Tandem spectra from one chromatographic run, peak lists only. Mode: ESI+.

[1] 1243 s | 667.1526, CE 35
MZ = 287.066, 463.081, 491.181, 649.402
I = 27, 100, 3, 1

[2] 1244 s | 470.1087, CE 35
MZ = 211.109, 217.141, 219.183, 251.054, 322.915, 340.320, 340.991, 348.149, 380.044, 452.034
I = 1, 4, 9, 12, 2, 6, 12, 22, 98, 100

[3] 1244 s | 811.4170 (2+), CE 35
MZ = 308.273, 439.098, 456.257, 538.342, 666.088, 666.928, 680.088, 681.087, 722.582, 727.704, 728.529, 736.582, 737.528, 780.276, 788.101, 788.876, 793.172, 794.195, 801.677, 994.376, 995.542, 1065.484, 1066.503, 1164.587, 1165.555, 1166.516, 1221.552, 1222.594
I = 2, 2, 2, 2, 13, 3, 53, 7, 12, 5, 2, 100, 20, 2, 17, 6, 7, 4, 5, 3, 2, 8, 6, 17, 10, 3, 7, 5

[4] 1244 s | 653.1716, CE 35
MZ = 287.044, 329.154, 365.058, 413.174, 431.194, 449.036, 491.144, 635.157
I = 81, 2, 1, 1, 2, 100, 8, 1

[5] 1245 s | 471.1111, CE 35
MZ = 211.072, 217.104, 218.100, 219.078, 220.110, 251.071, 252.030, 340.895, 341.955, 348.127, 349.274, 380.043, 381.066, 395.875, 453.002
I = 1, 3, 3, 6, 5, 10, 7, 7, 15, 11, 25, 29, 100, 1, 69

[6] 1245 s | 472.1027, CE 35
MZ = 175.934, 211.156, 217.098, 218.273, 219.073, 220.169, 221.100, 251.041, 252.145, 253.100, 324.921, 340.877, 342.292, 343.011, 348.167, 349.211, 350.213, 380.066, 381.258, 382.105, 397.066, 452.043, 453.943
I = 1, 1, 4, 2, 11, 2, 4, 9, 2, 10, 1, 3, 9, 11, 23, 6, 17, 45, 35, 100, 1, 1, 100

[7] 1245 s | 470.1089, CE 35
MZ = 217.114, 219.077, 251.041, 323.092, 340.273, 341.018, 348.118, 380.062, 394.967, 452.055
I = 4, 10, 14, 1, 4, 14, 23, 100, 1, 59

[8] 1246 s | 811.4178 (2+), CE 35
MZ = 439.136, 665.848, 666.638, 671.128, 679.795, 680.523, 681.540, 722.646, 723.667, 727.743, 736.535, 737.382, 738.012, 787.858, 788.584, 789.518, 792.845, 793.708, 801.784, 994.353, 1065.505, 1066.502, 1067.493, 1164.561, 1165.460, 1166.433, 1221.474, 1222.501
I = 2, 7, 7, 2, 25, 28, 2, 13, 3, 4, 100, 16, 4, 10, 11, 2, 3, 9, 7, 3, 7, 4, 2, 16, 10, 6, 5, 3

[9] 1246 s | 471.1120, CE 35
MZ = 176.058, 217.095, 219.165, 220.136, 251.009, 252.152, 341.113, 342.047, 348.080, 349.124, 380.100, 381.075, 396.034, 453.083
I = 1, 3, 4, 5, 9, 9, 9, 16, 9, 24, 32, 100, 1, 49

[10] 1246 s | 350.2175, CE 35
MZ = 203.907, 221.079, 239.220, 241.039, 244.059, 250.223, 262.310, 268.817, 278.894, 287.161, 290.767, 292.035, 293.162, 306.911, 309.216, 313.797, 321.852, 322.915, 324.089, 324.933, 329.893, 331.930, 333.907, 334.979, 335.864, 339.893, 340.930, 348.018
I = 4, 19, 4, 5, 5, 5, 6, 11, 9, 11, 8, 8, 6, 72, 4, 4, 53, 20, 22, 28, 4, 16, 85, 100, 65, 12, 15, 9

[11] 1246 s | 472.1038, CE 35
MZ = 213.050, 217.136, 218.183, 219.115, 220.042, 221.176, 251.061, 252.089, 253.141, 325.153, 330.315, 341.030, 342.118, 343.065, 348.123, 349.227, 350.228, 380.017, 381.179, 382.105, 397.104, 453.278, 454.119
I = 1, 3, 1, 11, 3, 5, 11, 3, 13, 2, 1, 3, 6, 22, 22, 9, 16, 56, 38, 100, 2, 10, 50

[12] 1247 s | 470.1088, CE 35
MZ = 211.069, 217.164, 219.184, 251.017, 322.927, 340.320, 340.970, 348.115, 380.070, 451.995
I = 1, 4, 8, 12, 1, 2, 13, 24, 100, 31

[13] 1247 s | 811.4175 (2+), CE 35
MZ = 308.286, 439.169, 538.381, 555.354, 665.849, 666.468, 679.840, 680.511, 681.442, 722.559, 723.571, 727.885, 736.575, 737.515, 787.851, 788.598, 793.130, 793.837, 801.683, 994.414, 995.443, 1065.489, 1066.571, 1164.578, 1165.582, 1166.675, 1221.580, 1222.516
I = 3, 2, 2, 2, 7, 6, 31, 25, 2, 14, 4, 5, 100, 22, 11, 11, 7, 3, 7, 3, 3, 9, 4, 15, 10, 3, 8, 4

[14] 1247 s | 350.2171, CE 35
MZ = 157.063, 181.060, 221.008, 229.061, 244.098, 247.904, 260.213, 278.769, 279.720, 290.149, 290.969, 297.141, 304.076, 304.720, 305.904, 306.882, 322.039, 323.132, 324.040, 324.993, 332.015, 333.001, 334.069, 335.042, 336.017, 337.089, 340.828, 346.084
I = 5, 7, 21, 6, 4, 4, 4, 7, 6, 4, 6, 5, 10, 8, 15, 84, 46, 27, 17, 23, 64, 15, 100, 87, 51, 4, 13, 16

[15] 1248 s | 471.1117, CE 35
MZ = 217.156, 219.196, 220.111, 251.008, 252.185, 341.167, 341.983, 348.109, 349.073, 380.072, 381.127, 396.175, 452.316, 453.060
I = 3, 6, 5, 9, 9, 8, 11, 8, 22, 30, 100, 1, 1, 20

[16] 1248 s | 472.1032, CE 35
MZ = 217.192, 219.070, 220.107, 221.175, 251.040, 252.220, 253.144, 307.050, 341.048, 342.117, 342.934, 348.123, 349.160, 350.084, 380.094, 381.350, 382.208, 396.996, 452.096, 453.946, 462.757
I = 4, 12, 2, 5, 8, 2, 10, 1, 2, 3, 19, 28, 4, 15, 44, 20, 100, 1, 1, 40, 1

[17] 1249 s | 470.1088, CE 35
MZ = 217.173, 219.197, 251.028, 340.406, 341.065, 348.165, 380.037, 452.024
I = 4, 8, 12, 4, 11, 21, 100, 25

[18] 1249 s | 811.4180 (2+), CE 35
MZ = 308.203, 439.251, 456.246, 555.321, 666.060, 666.908, 671.422, 679.853, 680.601, 722.651, 723.550, 728.009, 736.583, 737.497, 787.850, 788.554, 793.148, 794.020, 801.712, 994.425, 995.541, 1065.532, 1066.534, 1164.573, 1165.534, 1166.578, 1221.613, 1222.614
I = 3, 2, 3, 2, 12, 2, 2, 26, 30, 13, 2, 6, 100, 19, 10, 14, 9, 6, 6, 3, 3, 9, 4, 16, 10, 4, 6, 4

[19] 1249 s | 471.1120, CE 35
MZ = 217.258, 218.197, 219.150, 220.101, 251.038, 252.154, 340.938, 342.013, 348.126, 349.247, 380.055, 381.051, 396.092, 452.040, 453.132
I = 2, 2, 6, 5, 9, 8, 9, 14, 10, 23, 37, 100, 1, 2, 21

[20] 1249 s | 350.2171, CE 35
MZ = 175.202, 211.124, 220.106, 220.979, 275.311, 277.967, 290.905, 292.217, 298.133, 304.187, 306.287, 306.913, 314.101, 314.907, 322.106, 323.151, 324.142, 325.007, 332.132, 332.950, 333.993, 335.046, 335.954, 336.873, 339.920, 340.948, 345.924, 348.087
I = 5, 5, 6, 12, 6, 5, 14, 5, 5, 9, 12, 62, 7, 6, 92, 11, 13, 20, 35, 5, 100, 71, 76, 6, 10, 11, 11, 16

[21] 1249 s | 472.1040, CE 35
MZ = 217.133, 218.192, 219.120, 220.057, 221.150, 251.050, 252.228, 253.152, 341.029, 342.183, 343.064, 348.139, 349.300, 350.192, 380.061, 381.071, 382.052, 453.266, 454.071
I = 4, 1, 10, 2, 5, 6, 2, 12, 2, 5, 16, 20, 4, 15, 41, 15, 100, 2, 28

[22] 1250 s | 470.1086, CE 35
MZ = 217.150, 219.092, 251.067, 340.872, 348.188, 380.056, 395.086, 452.052
I = 4, 8, 13, 17, 23, 100, 2, 26

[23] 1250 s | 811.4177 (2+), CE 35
MZ = 308.235, 439.122, 456.166, 538.192, 666.062, 680.080, 681.029, 722.655, 723.445, 727.581, 728.420, 736.316, 737.020, 738.001, 787.925, 788.693, 793.142, 794.051, 801.471, 802.161, 994.433, 1065.392, 1066.478, 1164.476, 1165.495, 1166.564, 1221.498, 1222.546
I = 5, 3, 4, 3, 24, 86, 17, 21, 4, 8, 3, 87, 100, 3, 16, 20, 12, 6, 4, 12, 5, 10, 8, 27, 17, 6, 12, 7

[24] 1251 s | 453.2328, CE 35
MZ = 169.187, 187.233, 205.029, 301.253, 333.340, 351.227, 363.205, 364.110, 365.316, 368.887, 380.754, 393.201, 394.712, 395.900, 408.776, 411.107, 417.096, 421.021, 423.083, 425.201, 434.283, 435.185, 436.532, 437.397, 438.022, 439.009, 439.701, 443.681
I = 17, 63, 46, 15, 14, 14, 34, 26, 23, 34, 16, 25, 17, 22, 27, 23, 44, 19, 49, 27, 18, 100, 24, 36, 60, 55, 17, 29

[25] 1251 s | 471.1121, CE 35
MZ = 217.262, 218.174, 219.046, 220.122, 251.108, 252.124, 323.128, 341.074, 342.010, 348.162, 349.201, 380.053, 381.058, 383.039, 424.928, 453.047, 454.959, 462.198
I = 2, 2, 5, 6, 11, 8, 1, 7, 15, 8, 24, 29, 100, 1, 1, 25, 1, 1

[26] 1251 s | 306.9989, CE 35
MZ = 130.100, 175.064, 261.105, 262.836, 265.858, 279.095, 280.088, 288.354, 289.061, 291.101, 292.168
I = 1, 1, 5, 3, 100, 2, 2, 2, 3, 1, 3

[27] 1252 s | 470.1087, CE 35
MZ = 176.106, 217.099, 219.115, 251.044, 341.062, 348.043, 380.015, 382.015, 452.098
I = 1, 4, 9, 14, 11, 25, 100, 1, 30

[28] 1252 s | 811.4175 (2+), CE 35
MZ = 308.127, 538.348, 665.840, 666.487, 679.800, 680.418, 681.145, 722.671, 723.443, 727.722, 736.364, 737.021, 737.903, 787.794, 788.604, 793.254, 794.161, 801.491, 802.221, 994.383, 1065.511, 1066.507, 1164.543, 1165.555, 1166.554, 1221.572, 1222.572, 1223.657
I = 5, 4, 11, 13, 43, 39, 9, 24, 4, 6, 100, 88, 6, 16, 25, 16, 4, 6, 5, 6, 12, 8, 30, 20, 5, 12, 8, 3

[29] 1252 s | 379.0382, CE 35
MZ = 310.009, 310.957
I = 32, 100

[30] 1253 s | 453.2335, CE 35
MZ = 187.226, 246.881, 249.054, 325.397, 332.046, 366.835, 382.083, 394.913, 398.086, 406.738, 409.160, 410.080, 411.186, 414.102, 415.280, 418.890, 421.462, 423.269, 424.832, 425.980, 429.719, 434.984, 436.735, 437.953, 439.195, 440.770, 443.748, 451.382
I = 18, 15, 12, 12, 23, 22, 14, 26, 13, 18, 34, 14, 16, 17, 18, 12, 11, 43, 14, 15, 13, 100, 64, 24, 49, 19, 17, 16

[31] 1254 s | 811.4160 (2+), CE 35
MZ = 308.231, 439.162, 456.166, 666.074, 667.090, 679.815, 680.544, 681.514, 722.606, 723.529, 727.846, 736.590, 737.557, 788.145, 788.881, 792.784, 793.385, 794.168, 801.680, 994.452, 995.529, 1065.490, 1066.502, 1164.521, 1165.577, 1166.604, 1221.553, 1222.553
I = 2, 2, 2, 12, 2, 24, 31, 2, 10, 3, 6, 100, 14, 17, 4, 2, 6, 3, 5, 3, 2, 7, 4, 17, 9, 3, 8, 6

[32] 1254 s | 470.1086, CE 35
MZ = 217.177, 219.188, 251.145, 340.818, 348.052, 380.056, 381.913, 452.094
I = 4, 9, 13, 15, 27, 100, 3, 35

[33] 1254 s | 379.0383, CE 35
MZ = 310.019, 311.006
I = 32, 100

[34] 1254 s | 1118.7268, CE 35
MZ = 375.301, 439.940, 518.555, 671.050, 748.302, 763.459, 793.405, 795.799, 869.024, 876.078, 921.516, 1013.683, 1042.491
I = 12, 4, 14, 9, 34, 21, 7, 8, 9, 100, 8, 32, 47

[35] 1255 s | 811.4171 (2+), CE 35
MZ = 308.185, 439.187, 456.190, 538.356, 665.934, 666.841, 680.125, 681.050, 722.393, 723.133, 727.631, 728.328, 736.589, 737.518, 788.073, 788.898, 793.158, 794.005, 801.763, 994.570, 995.563, 1065.495, 1066.510, 1164.527, 1165.532, 1166.552, 1221.490, 1222.591
I = 2, 2, 3, 2, 12, 2, 47, 8, 7, 8, 2, 2, 100, 19, 19, 3, 10, 3, 6, 5, 2, 7, 4, 16, 10, 3, 7, 4

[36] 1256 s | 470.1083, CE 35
MZ = 217.142, 219.167, 251.098, 340.299, 340.966, 348.106, 380.058, 381.980, 395.047, 452.011
I = 4, 8, 14, 3, 16, 28, 100, 1, 1, 35

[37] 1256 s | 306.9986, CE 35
MZ = 129.993, 175.042, 179.230, 199.230, 201.170, 223.125, 225.177, 244.112, 245.174, 248.966, 257.112, 260.211, 261.094, 262.956, 264.029, 265.258, 265.860, 275.093, 275.727, 277.066, 278.934, 280.037, 282.883, 289.221, 290.923, 292.095, 293.026, 297.686
I = 6, 4, 2, 2, 3, 5, 3, 8, 2, 2, 2, 6, 20, 23, 8, 19, 100, 4, 10, 2, 22, 21, 3, 16, 8, 5, 2, 17

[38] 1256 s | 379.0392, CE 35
MZ = 309.984, 310.965
I = 34, 100

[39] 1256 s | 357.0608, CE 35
MZ = 325.007, 339.079, 340.983, 343.060
I = 11, 100, 15, 1

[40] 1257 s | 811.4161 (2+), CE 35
MZ = 308.212, 439.318, 538.356, 626.347, 666.077, 680.074, 680.990, 722.354, 723.029, 727.697, 728.461, 736.574, 737.488, 788.183, 789.169, 792.935, 793.679, 794.507, 801.673, 994.420, 995.425, 1065.551, 1066.568, 1164.618, 1165.606, 1166.646, 1221.588, 1222.654
I = 3, 2, 2, 2, 14, 47, 10, 7, 7, 3, 2, 100, 18, 18, 3, 4, 6, 2, 6, 4, 2, 8, 3, 15, 6, 3, 7, 4

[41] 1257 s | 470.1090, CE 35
MZ = 176.116, 179.170, 211.167, 217.058, 219.111, 251.002, 304.950, 322.968, 340.891, 348.118, 380.094, 382.056, 395.048, 451.977
I = 1, 1, 1, 4, 12, 15, 1, 2, 23, 36, 100, 2, 2, 29

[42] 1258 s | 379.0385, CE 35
MZ = 309.963, 310.954
I = 33, 100

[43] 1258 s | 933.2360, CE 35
MZ = 287.134, 463.200, 537.688, 576.669, 577.322, 637.303, 649.023, 665.140, 693.466, 697.465, 719.179, 756.195, 761.723, 765.409, 770.442, 771.120, 779.048, 824.065, 842.170, 843.487, 845.757, 849.242, 851.657, 865.433, 879.169, 900.615, 913.357, 915.064
I = 32, 87, 11, 15, 12, 15, 11, 12, 27, 18, 18, 10, 26, 18, 100, 84, 19, 10, 33, 29, 15, 15, 48, 24, 15, 10, 19, 25

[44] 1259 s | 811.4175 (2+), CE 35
MZ = 308.208, 439.264, 456.153, 666.023, 666.971, 680.090, 681.055, 722.630, 723.434, 728.083, 736.593, 737.638, 787.879, 788.627, 789.476, 793.110, 794.097, 801.664, 994.406, 995.467, 1065.512, 1066.534, 1164.525, 1165.562, 1166.610, 1221.505, 1222.614, 1223.789
I = 2, 2, 2, 12, 3, 44, 10, 10, 3, 8, 100, 19, 11, 13, 2, 7, 5, 6, 3, 2, 6, 3, 16, 9, 3, 6, 4, 2

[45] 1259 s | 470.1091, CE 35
MZ = 179.223, 211.011, 217.077, 219.153, 251.025, 340.846, 348.130, 380.092, 395.015, 452.072
I = 1, 2, 4, 16, 19, 20, 39, 100, 1, 12

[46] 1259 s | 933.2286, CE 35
MZ = 287.271, 308.864, 328.924, 384.208, 463.109, 473.174, 484.483, 533.357, 595.056, 609.223, 617.225, 674.259, 699.902, 734.815, 752.696, 766.209, 770.177, 771.036, 771.737, 774.570, 785.914, 792.969, 824.816, 843.378, 891.108, 914.189, 915.075, 917.498
I = 43, 45, 18, 30, 70, 48, 26, 20, 27, 23, 22, 18, 28, 39, 54, 19, 31, 100, 38, 24, 29, 24, 21, 26, 33, 17, 85, 36

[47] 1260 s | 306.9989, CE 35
MZ = 261.113, 265.992, 279.981, 288.241, 289.121, 292.005
I = 3, 100, 1, 1, 2, 1

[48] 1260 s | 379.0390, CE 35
MZ = 309.988, 310.944
I = 34, 100

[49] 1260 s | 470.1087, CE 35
MZ = 202.090, 211.033, 217.190, 219.207, 251.129, 340.951, 348.137, 380.053, 394.990, 452.176
I = 1, 1, 4, 15, 17, 21, 40, 100, 1, 5

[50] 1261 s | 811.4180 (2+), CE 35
MZ = 439.222, 456.320, 538.291, 555.379, 665.785, 666.600, 680.107, 681.072, 722.731, 723.516, 727.607, 728.475, 736.618, 737.576, 788.103, 789.005, 793.103, 794.005, 801.818, 994.430, 1065.553, 1066.669, 1164.538, 1165.581, 1166.629, 1221.541, 1222.618, 1223.656
I = 2, 2, 2, 2, 7, 6, 49, 8, 12, 3, 4, 3, 100, 16, 16, 4, 9, 4, 7, 3, 8, 5, 15, 12, 3, 6, 5, 3

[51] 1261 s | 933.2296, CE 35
MZ = 329.290, 435.412, 463.173, 468.080, 519.002, 582.400, 595.288, 609.196, 610.166, 618.854, 637.180, 643.484, 652.482, 671.973, 680.519, 694.017, 715.014, 722.006, 757.090, 771.008, 812.805, 820.039, 835.674, 879.284, 896.630, 909.312, 910.354, 915.327
I = 19, 13, 100, 22, 18, 13, 16, 15, 21, 12, 16, 55, 18, 12, 15, 26, 15, 12, 23, 88, 15, 17, 13, 16, 56, 44, 25, 71

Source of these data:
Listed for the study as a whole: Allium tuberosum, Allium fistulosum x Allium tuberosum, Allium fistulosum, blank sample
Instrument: LTQ-FT (Thermo Fisher Scientific)
Run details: cultivar: Nissatonegi; tissue: leaf; organism: Allium fistulosum
Dataset: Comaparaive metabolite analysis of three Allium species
